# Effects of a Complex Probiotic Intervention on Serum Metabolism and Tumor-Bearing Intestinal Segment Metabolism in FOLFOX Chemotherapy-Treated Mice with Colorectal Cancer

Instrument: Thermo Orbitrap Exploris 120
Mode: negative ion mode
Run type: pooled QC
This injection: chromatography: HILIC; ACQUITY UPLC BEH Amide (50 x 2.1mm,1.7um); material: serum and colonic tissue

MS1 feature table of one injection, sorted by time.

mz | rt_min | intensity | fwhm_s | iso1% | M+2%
282.082 | 2.80 | 7.5e4 | 5 | - | -
463.326 | 2.80 | 7.3e4 | 3 | - | -
316.060 | 2.80 | 7.0e4 | 5 | - | -
114.019 | 2.80 | 7.0e4 | 5 | - | -
238.993 | 2.80 | 6.8e4 | 3 | - | -
374.990 | 2.80 | 6.7e4 | 4 | - | -
305.022 | 2.80 | 6.5e4 | 3 | - | -
161.008 | 2.80 | 6.5e4 | 4 | - | -
335.108 | 2.80 | 6.4e4 | 7 | - | -
307.263 | 2.80 | 6.0e4 | 24 | - | -
249.024 | 2.80 | 5.5e4 | 5 | - | -
300.065 | 2.80 | 5.4e4 | 5 | - | -
81.034 | 2.80 | 5.3e4 | 5 | - | -
282.100 | 2.80 | 5.2e4 | 6 | - | -
313.076 | 2.80 | 5.1e4 | 6 | - | -
111.031 | 2.80 | 5.1e4 | 4 | - | -
258.981 | 2.80 | 4.0e4 | 3 | - | -
495.033 | 2.80 | 3.8e4 | 3 | - | -
267.082 | 2.81 | 4.7e5 | 4 | - | -
309.092 | 2.81 | 3.8e5 | 4 | - | -
129.030 | 2.81 | 3.7e5 | 3 | - | -
87.020 | 2.81 | 3.6e5 | 4 | - | -
281.087 | 2.81 | 3.3e5 | 5 | - | -
129.019 | 2.81 | 2.5e5 | 12 | - | -
314.063 | 2.81 | 2.2e5 | 6 | - | -
311.060 | 2.81 | 2.2e5 | 5 | - | -
283.028 | 2.81 | 2.0e5 | 7 | - | -
381.007 | 2.81 | 1.6e5 | 4 | - | -
150.048 | 2.81 | 1.4e5 | 6 | - | -
298.069 | 2.81 | 1.3e5 | 6 | - | -
243.048 | 2.81 | 1.2e5 | 7 | - | -
321.066 | 2.81 | 1.2e5 | 5 | - | -
94.980 | 2.81 | 1.2e5 | 12 | - | -
240.098 | 2.81 | 1.1e5 | 15 | - | -
401.074 | 2.81 | 1.1e5 | 3 | - | -
452.081 | 2.81 | 1.1e5 | 5 | - | -
396.981 | 2.81 | 1.0e5 | 3 | - | -
223.019 | 2.81 | 1.0e5 | 5 | - | -
153.016 | 2.81 | 1.0e5 | 4 | - | -
186.076 | 2.81 | 9.5e4 | 3 | - | -
422.113 | 2.81 | 9.4e4 | 4 | - | -
435.295 | 2.81 | 8.7e4 | 10 | - | -
155.020 | 2.81 | 7.1e4 | 3 | - | -
463.009 | 2.81 | 7.0e4 | 3 | - | -
247.012 | 2.81 | 6.4e4 | 5 | - | -
161.036 | 2.81 | 6.3e4 | 6 | - | -
425.123 | 2.81 | 5.2e4 | 11 | - | -
320.985 | 2.81 | 5.1e4 | 3 | - | -
145.098 | 2.81 | 4.9e4 | 5 | - | -
91.776 | 2.81 | 4.3e4 | 3 | - | -
449.107 | 2.81 | 3.7e4 | 3 | - | -
254.114 | 2.81 | 3.5e4 | 3 | - | -
201.025 | 2.82 | 9.8e5 | 34 | - | -
546.170 | 2.82 | 9.1e5 | 5 | - | -
82.029 | 2.82 | 4.6e5 | 11 | - | -
191.019 | 2.82 | 3.5e5 | 12 | - | -
103.003 | 2.82 | 2.3e5 | 11 | - | -
550.313 | 2.82 | 2.3e5 | 3 | - | -
254.015 | 2.82 | 2.0e5 | 3 | - | -
268.066 | 2.82 | 1.8e5 | 4 | - | -
283.067 | 2.82 | 1.7e5 | 12 | - | -
357.107 | 2.82 | 1.4e5 | 3 | - | -
307.083 | 2.82 | 1.4e5 | 6 | - | -
147.066 | 2.82 | 1.3e5 | 3 | - | -
243.134 | 2.82 | 1.3e5 | 3 | - | -
260.077 | 2.82 | 1.1e5 | 4 | - | -
234.975 | 2.82 | 1.1e5 | 33 | - | -
219.076 | 2.82 | 1.1e5 | 3 | - | -
388.034 | 2.82 | 1.0e5 | 4 | - | -
297.081 | 2.82 | 9.0e4 | 3 | - | -
100.040 | 2.82 | 8.7e4 | 10 | - | -
337.053 | 2.82 | 8.3e4 | 5 | - | -
267.072 | 2.82 | 8.0e4 | 5 | - | -
175.024 | 2.82 | 5.7e4 | 3 | - | -
275.053 | 2.82 | 5.5e4 | 4 | - | -
136.862 | 2.82 | 4.6e4 | 5 | - | -
88.012 | 2.82 | 4.2e4 | 4 | - | -
341.082 | 2.83 | 8.9e5 | 12 | 12 | -
105.037 | 2.83 | 3.3e5 | 20 | - | -
150.039 | 2.83 | 1.9e5 | 3 | - | -
370.111 | 2.83 | 1.3e5 | 11 | - | -
134.864 | 2.83 | 1.1e5 | 8 | - | -
86.024 | 2.83 | 1.0e5 | 6 | - | -
158.988 | 2.83 | 6.9e4 | 7 | - | -
306.086 | 2.83 | 4.8e4 | 3 | - | -
208.984 | 2.84 | 4.0e5 | 3 | - | -
179.107 | 2.84 | 2.5e5 | 3 | - | -
223.097 | 2.84 | 2.2e5 | 3 | - | -
281.066 | 2.84 | 1.8e5 | 2 | - | -
157.025 | 2.84 | 1.7e5 | 4 | - | -
203.022 | 2.84 | 1.3e5 | 28 | - | -
254.220 | 2.84 | 1.1e5 | 62 | - | -
79.957 | 2.85 | 1.7e6 | 2 | - | -
137.035 | 2.85 | 7.5e5 | 3 | - | -
199.071 | 2.85 | 2.7e5 | 10 | - | -
387.106 | 2.85 | 2.6e5 | 6 | - | -
225.087 | 2.85 | 2.5e5 | 2 | - | -
396.004 | 2.85 | 2.5e5 | 5 | - | -
427.125 | 2.85 | 1.5e5 | 9 | - | -
379.067 | 2.85 | 1.0e5 | 7 | - | -
538.999 | 2.85 | 8.2e4 | 5 | - | -
110.024 | 2.85 | 5.5e4 | 9 | - | -
415.144 | 2.86 | 1.0e6 | 3 | 13 | -
771.059 | 2.86 | 4.1e5 | 4 | - | -
278.980 | 2.86 | 3.6e5 | 5 | - | -
646.046 | 2.86 | 3.4e5 | 4 | - | -
787.030 | 2.86 | 2.9e5 | 4 | - | -
947.589 | 2.86 | 2.0e5 | 3 | 84 | -
423.130 | 2.86 | 1.9e5 | 3 | - | -
235.973 | 2.86 | 1.7e5 | 35 | - | -
266.018 | 2.86 | 1.5e5 | 6 | - | -
381.083 | 2.86 | 9.0e4 | 5 | - | -
163.061 | 2.86 | 5.8e4 | 9 | - | -
1124.119 | 2.88 | 1.5e6 | 3 | 67 | 59
125.006 | 2.88 | 1.4e6 | 5 | - | -
936.599 | 2.88 | 8.8e5 | 3 | 75 | -
1061.613 | 2.88 | 7.1e5 | 3 | - | -
1062.113 | 2.88 | 4.2e5 | 3 | 107 | -
374.035 | 2.88 | 4.0e5 | 3 | - | -
1125.619 | 2.88 | 3.2e5 | 3 | - | -
253.107 | 2.88 | 1.8e5 | 3 | - | -
885.083 | 2.88 | 1.7e5 | 3 | 84 | -
1073.602 | 2.88 | 1.7e5 | 3 | - | -
878.086 | 2.88 | 1.5e5 | 3 | - | -
1147.100 | 2.88 | 1.2e5 | 3 | 104 | -
328.235 | 2.88 | 9.2e4 | 37 | - | -
413.289 | 2.88 | 7.7e4 | 14 | - | -
1198.120 | 2.88 | 7.6e4 | 3 | 212 | -
285.270 | 2.88 | 7.6e4 | 39 | - | -
617.133 | 2.88 | 7.4e4 | 4 | - | -
188.056 | 2.88 | 6.2e4 | 11 | - | -
303.232 | 2.89 | 8.8e5 | 46 | - | -
286.059 | 2.89 | 5.9e5 | 5 | 10 | -
125.004 | 2.89 | 5.7e5 | 5 | - | -
896.072 | 2.89 | 3.4e5 | 4 | - | -
338.010 | 2.89 | 2.0e5 | 5 | - | -
1010.096 | 2.89 | 1.9e5 | 3 | - | -
81.953 | 2.89 | 1.6e5 | 5 | - | -
474.108 | 2.89 | 1.5e5 | 3 | - | -
1135.614 | 2.89 | 1.3e5 | 3 | - | -
185.056 | 2.89 | 1.2e5 | 10 | - | -
202.025 | 2.89 | 1.2e5 | 27 | - | -
1010.599 | 2.89 | 1.1e5 | 3 | 75 | -
955.578 | 2.89 | 1.1e5 | 3 | - | -
242.077 | 2.89 | 1.0e5 | 6 | - | -
523.028 | 2.89 | 9.6e4 | 4 | - | -
267.232 | 2.89 | 9.4e4 | 45 | - | -
166.017 | 2.89 | 9.1e4 | 4 | - | -
1019.081 | 2.89 | 8.8e4 | 3 | - | -
142.014 | 2.89 | 7.0e4 | 10 | - | -
181.028 | 2.90 | 1.4e6 | 3 | - | -
332.078 | 2.90 | 1.1e6 | 3 | 22 | -
403.101 | 2.90 | 9.8e5 | 7 | 14 | -
492.118 | 2.90 | 8.0e5 | 5 | 19 | -
521.032 | 2.90 | 6.3e5 | 5 | - | -
211.038 | 2.90 | 5.1e5 | 3 | - | -
411.981 | 2.90 | 4.3e5 | 5 | - | -
537.004 | 2.90 | 3.8e5 | 5 | - | -
555.153 | 2.90 | 3.5e5 | 6 | 18 | -
166.028 | 2.90 | 2.5e5 | 3 | - | -
491.122 | 2.90 | 2.0e5 | 5 | - | -
181.000 | 2.90 | 2.0e5 | 7 | - | -
554.156 | 2.90 | 1.8e5 | 6 | - | -
147.029 | 2.90 | 1.7e5 | 11 | - | -
543.013 | 2.90 | 1.6e5 | 5 | - | -
809.011 | 2.90 | 1.5e5 | 4 | - | -
417.321 | 2.90 | 1.2e5 | 70 | - | -
918.055 | 2.90 | 1.0e5 | 4 | - | -
106.980 | 2.90 | 9.1e4 | 5 | - | -
430.952 | 2.90 | 7.7e4 | 3 | - | -
212.034 | 2.90 | 6.4e4 | 5 | - | -
413.978 | 2.90 | 6.3e4 | 3 | - | -
397.005 | 2.90 | 6.1e4 | 4 | - | -
85.029 | 2.91 | 1.5e6 | 4 | - | -
87.008 | 2.91 | 1.3e6 | 10 | - | -
124.012 | 2.91 | 1.2e6 | 5 | 13 | 91
286.977 | 2.91 | 1.0e6 | 3 | - | -
95.013 | 2.91 | 9.0e5 | 4 | - | -
90.027 | 2.91 | 8.5e5 | 11 | - | -
281.995 | 2.91 | 6.6e5 | 7 | - | -
125.024 | 2.91 | 6.5e5 | 10 | - | -
221.066 | 2.91 | 5.6e5 | 11 | 10 | -
83.013 | 2.91 | 4.6e5 | 10 | - | -
217.036 | 2.91 | 4.1e5 | 3 | - | -
417.999 | 2.91 | 3.8e5 | 2 | - | -
484.132 | 2.91 | 3.3e5 | 3 | - | -
169.061 | 2.91 | 2.5e5 | 5 | - | -
97.029 | 2.91 | 2.5e5 | 4 | - | -
433.973 | 2.91 | 2.4e5 | 2 | - | -
364.091 | 2.91 | 2.2e5 | 7 | - | -
115.040 | 2.91 | 2.2e5 | 11 | - | -
91.028 | 2.91 | 1.9e5 | 10 | - | -
87.045 | 2.91 | 1.7e5 | 6 | - | -
173.056 | 2.91 | 1.7e5 | 9 | - | -
205.051 | 2.91 | 1.7e5 | 5 | - | -
428.991 | 2.91 | 1.6e5 | 3 | - | -
89.027 | 2.91 | 1.6e5 | 3 | - | -
227.128 | 2.91 | 1.4e5 | 5 | - | -
99.045 | 2.91 | 1.3e5 | 11 | - | -
195.050 | 2.91 | 1.3e5 | 11 | - | -
